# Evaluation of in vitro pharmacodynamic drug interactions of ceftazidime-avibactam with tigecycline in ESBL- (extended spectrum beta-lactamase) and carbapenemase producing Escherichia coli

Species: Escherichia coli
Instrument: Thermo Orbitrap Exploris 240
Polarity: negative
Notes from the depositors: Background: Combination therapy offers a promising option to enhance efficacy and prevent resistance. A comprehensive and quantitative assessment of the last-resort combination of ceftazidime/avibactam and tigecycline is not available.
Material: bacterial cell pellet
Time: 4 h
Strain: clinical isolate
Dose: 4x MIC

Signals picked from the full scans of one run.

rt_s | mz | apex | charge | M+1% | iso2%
530 | 365.0323 | 4.1e5 | - | - | -
530 | 198.9757 | 3.2e5 | - | - | -
530 | 276.9920 | 2.5e5 | - | - | -
530 | 381.0103 | 1.6e5 | - | - | -
531 | 362.9825 | 1.7e6 | - | - | -
531 | 456.0176 | 1.4e6 | - | - | -
531 | 141.0409 | 1.4e6 | - | - | -
531 | 526.9883 | 1.0e6 | - | - | -
531 | 446.9825 | 6.5e5 | - | - | -
531 | 364.9794 | 5.9e5 | - | - | -
531 | 79.4494 | 4.3e5 | - | - | -
531 | 610.9873 | 2.7e5 | - | - | -
531 | 809.0212 | 2.5e5 | - | - | -
531 | 82.0030 | 2.0e5 | - | - | -
531 | 305.0349 | 1.2e6 | - | - | -
531 | 280.9787 | 9.1e5 | - | - | -
531 | 608.9911 | 6.4e5 | - | - | -
531 | 756.5414 | 5.6e5 | - | - | -
531 | 528.9848 | 4.6e5 | - | - | -
531 | 427.0191 | 2.0e5 | - | - | -
532 | 444.9852 | 1.4e6 | - | - | -
532 | 838.5445 | 1.2e6 | - | - | -
532 | 797.5429 | 1.1e6 | - | - | -
532 | 879.5461 | 1.1e6 | 2 | 96 | -
532 | 469.0516 | 9.0e5 | - | - | -
532 | 872.0367 | 8.0e5 | - | - | -
532 | 358.9954 | 6.2e5 | - | - | -
532 | 718.0460 | 3.9e5 | - | - | -
532 | 790.5339 | 3.3e5 | - | - | -
532 | 831.5373 | 3.3e5 | - | - | -
532 | 529.0373 | 2.4e5 | - | - | -
532 | 715.5400 | 2.3e5 | - | - | -
532 | 137.7592 | 1.7e5 | - | - | -
532 | 772.9971 | 1.5e5 | - | - | -
533 | 783.0255 | 1.0e6 | 1 | 22 | -
533 | 865.0284 | 6.1e5 | - | - | -
533 | 79.4496 | 5.9e5 | - | - | -
533 | 872.5384 | 3.7e5 | - | - | -
533 | 749.0315 | 3.6e5 | - | - | -
533 | 605.0042 | 3.2e5 | - | - | -
533 | 82.0031 | 2.8e5 | - | - | -
533 | 70.3380 | 1.4e6 | - | - | -
533 | 831.0349 | 1.1e6 | 1 | 28 | -
533 | 292.0110 | 8.6e5 | 1 | 23 | -
533 | 839.0462 | 5.5e5 | - | - | -
533 | 223.0131 | 5.2e5 | - | - | -
533 | 523.0011 | 4.6e5 | - | - | -
533 | 308.0311 | 4.1e5 | - | - | -
533 | 690.9935 | 4.0e5 | - | - | -
534 | 790.0334 | 6.2e5 | - | - | -
534 | 386.9196 | 5.1e5 | - | - | -
534 | 472.0375 | 4.9e5 | - | - | -
534 | 76.2565 | 4.1e5 | - | - | -
534 | 282.9757 | 3.5e5 | - | - | -
534 | 117.2585 | 2.9e5 | - | - | -
534 | 539.0218 | 2.6e5 | - | - | -
534 | 70.4495 | 1.8e5 | - | - | -
535 | 756.0395 | 1.1e6 | 1 | 28 | -
535 | 386.9243 | 6.7e5 | - | - | -
535 | 96.7576 | 4.5e5 | - | - | -
535 | 222.9746 | 2.8e5 | - | - | -
535 | 127.0030 | 2.4e5 | - | - | -
535 | 129.0057 | 1.7e5 | - | - | -
535 | 387.0118 | 1.4e6 | - | - | -
535 | 305.0085 | 7.3e5 | - | - | -
535 | 283.0287 | 5.2e5 | - | - | -
535 | 457.0187 | 3.8e5 | - | - | -
535 | 881.0504 | 3.3e5 | - | - | -
536 | 717.0433 | 1.7e6 | - | - | -
536 | 387.1282 | 5.1e5 | - | - | -
536 | 305.0054 | 3.2e5 | - | - | -
536 | 76.2565 | 3.8e5 | - | - | -
536 | 223.0146 | 3.5e5 | - | - | -
536 | 223.0653 | 2.6e5 | - | - | -
536 | 821.0021 | 1.8e5 | - | - | -
536 | 850.0233 | 1.8e5 | - | - | -
537 | 621.0251 | 1.9e5 | - | - | -
538 | 143.0239 | 2.7e5 | - | - | -
538 | 605.0046 | 2.0e5 | - | - | -
538 | 809.5227 | 1.8e5 | - | - | -
539 | 256.0538 | 4.8e5 | - | - | -
539 | 304.9521 | 4.6e5 | - | - | -
539 | 580.0591 | 3.2e5 | - | - | -
539 | 748.0718 | 3.1e5 | - | - | -
539 | 158.9393 | 3.1e5 | - | - | -
539 | 731.0121 | 2.6e5 | - | - | -
539 | 420.0606 | 1.3e6 | - | - | -
539 | 338.0572 | 1.1e6 | - | - | -
539 | 170.0437 | 9.9e5 | - | - | -
539 | 502.0632 | 9.8e5 | - | - | -
539 | 666.0689 | 5.9e5 | - | - | -
539 | 334.0500 | 4.9e5 | - | - | -
539 | 809.0223 | 3.9e5 | - | - | -
540 | 584.0660 | 8.3e5 | - | - | -
540 | 416.0536 | 5.3e5 | - | - | -
540 | 498.0563 | 4.5e5 | - | - | -
540 | 509.0219 | 2.5e5 | - | - | -
540 | 155.0328 | 2.3e5 | - | - | -
540 | 223.0666 | 1.5e5 | - | - | -
541 | 92.0476 | 1.3e6 | - | - | -
541 | 649.0092 | 4.6e5 | - | - | -
541 | 784.0276 | 1.3e5 | - | - | -
541 | 305.0363 | 6.6e5 | - | - | -
542 | 196.9946 | 4.5e5 | - | - | -
542 | 656.9964 | 3.0e5 | - | - | -
542 | 172.9581 | 2.7e5 | - | - | -
542 | 223.0273 | 2.5e5 | - | - | -
542 | 574.9936 | 2.0e5 | - | - | -
542 | 263.0126 | 1.8e5 | - | - | -
542 | 366.0344 | 1.1e5 | - | - | -
543 | 567.0063 | 6.2e5 | - | - | -
543 | 88.0405 | 5.6e5 | - | - | -
543 | 390.0013 | 4.2e5 | - | - | -
543 | 345.0159 | 3.6e5 | - | - | -
543 | 472.0041 | 2.6e5 | - | - | -
543 | 427.0191 | 2.6e5 | - | - | -
543 | 523.0013 | 1.9e5 | - | - | -
543 | 61.0182 | 2.0e6 | - | - | -
543 | 323.0840 | 4.0e5 | - | - | -
543 | 487.0902 | 2.9e5 | - | - | -
543 | 225.9948 | 1.7e5 | - | - | -
543 | 410.9879 | 1.6e5 | - | - | -
543 | 651.0958 | 9.9e4 | - | - | -
544 | 241.0808 | 1.3e6 | 1 | 14 | -
544 | 738.9991 | 2.0e5 | - | - | -
544 | 121.0887 | 1.2e5 | - | - | -
544 | 223.0146 | 1.1e5 | - | - | -
545 | 61.9884 | 1.5e6 | - | - | -
545 | 159.0777 | 1.3e6 | - | - | -
545 | 143.9916 | 9.8e5 | - | - | -
545 | 405.0872 | 3.1e5 | - | - | -
545 | 119.0730 | 1.1e5 | - | - | -
545 | 269.2123 | 1.4e5 | - | - | -
546 | 403.0008 | 7.4e5 | - | - | -
546 | 244.0554 | 2.3e5 | - | - | -
546 | 304.1314 | 1.5e5 | - | - | -
546 | 141.0413 | 4.5e5 | - | - | -
547 | 76.0315 | 2.2e5 | - | - | -
547 | 307.9979 | 9.6e4 | - | - | -
547 | 387.1308 | 7.9e4 | - | - | -
547 | 141.0631 | 7.8e4 | - | - | -
548 | 305.0144 | 2.0e5 | - | - | -
548 | 451.0807 | 1.3e5 | - | - | -
548 | 367.0708 | 8.9e4 | - | - | -
548 | 692.0720 | 8.4e4 | - | - | -
548 | 682.0701 | 8.0e4 | - | - | -
548 | 518.0644 | 1.6e5 | - | - | -
548 | 206.0388 | 1.1e5 | - | - | -
548 | 297.2437 | 9.6e4 | - | - | -
548 | 259.0913 | 8.4e4 | - | - | -
548 | 449.0737 | 7.8e4 | - | - | -
549 | 207.0422 | 1.5e6 | - | - | -
549 | 200.0543 | 1.4e6 | - | - | -
549 | 267.1181 | 9.4e5 | - | - | -
549 | 286.0707 | 9.2e5 | - | - | -
549 | 532.0799 | 7.2e5 | 1 | 10 | -
549 | 263.1047 | 5.6e5 | - | - | -
549 | 364.0610 | 3.9e5 | 1 | 15 | -
549 | 203.0288 | 3.9e5 | - | - | -
549 | 282.0573 | 3.2e5 | 1 | 12 | -
549 | 203.0643 | 3.2e5 | - | - | -
549 | 696.0857 | 1.9e5 | - | - | -
549 | 381.0101 | 1.5e5 | - | - | -
549 | 266.1149 | 1.5e5 | - | - | -
549 | 180.0232 | 1.4e5 | - | - | -
549 | 74.0248 | 1.1e5 | - | - | -
549 | 119.0545 | 9.2e4 | - | - | -
549 | 368.0743 | 1.1e6 | 1 | 10 | -
549 | 450.0772 | 1.1e6 | - | - | -
549 | 141.0140 | 8.8e5 | - | - | -
549 | 614.0827 | 3.8e5 | - | - | -
549 | 73.0296 | 3.7e5 | - | - | -
549 | 190.0520 | 3.4e5 | - | - | -
549 | 446.0637 | 3.3e5 | - | - | -
549 | 528.0665 | 1.8e5 | - | - | -
549 | 436.0615 | 1.6e5 | - | - | -
549 | 610.0690 | 1.2e5 | - | - | -
549 | 778.0886 | 1.2e5 | - | - | -
550 | 354.0585 | 1.3e5 | - | - | -
550 | 600.0668 | 8.9e4 | - | - | -
551 | 140.9945 | 4.8e5 | - | - | -
551 | 121.0612 | 2.6e5 | - | - | -
551 | 76.0315 | 2.5e5 | - | - | -
552 | 201.0575 | 9.3e4 | - | - | -
553 | 61.0182 | 2.3e6 | - | - | -
553 | 118.0511 | 1.2e6 | - | - | -
553 | 119.0172 | 7.2e5 | - | - | -
553 | 85.0296 | 2.7e5 | - | - | -
553 | 266.0745 | 9.5e4 | - | - | -
553 | 235.1216 | 8.7e4 | - | - | -
553 | 352.2135 | 2.2e5 | 1 | 24 | -
553 | 253.1448 | 9.4e4 | - | - | -
553 | 328.1258 | 7.8e4 | - | - | -
553 | 380.1242 | 7.3e4 | - | - | -
554 | 61.9884 | 1.8e6 | - | - | -
554 | 92.0476 | 6.0e5 | - | - | -
554 | 324.1122 | 7.7e4 | - | - | -
554 | 179.0383 | 5.2e5 | 1 | 9 | -
554 | 222.0305 | 2.8e5 | - | - | -
554 | 367.0894 | 2.1e5 | 1 | 14 | -
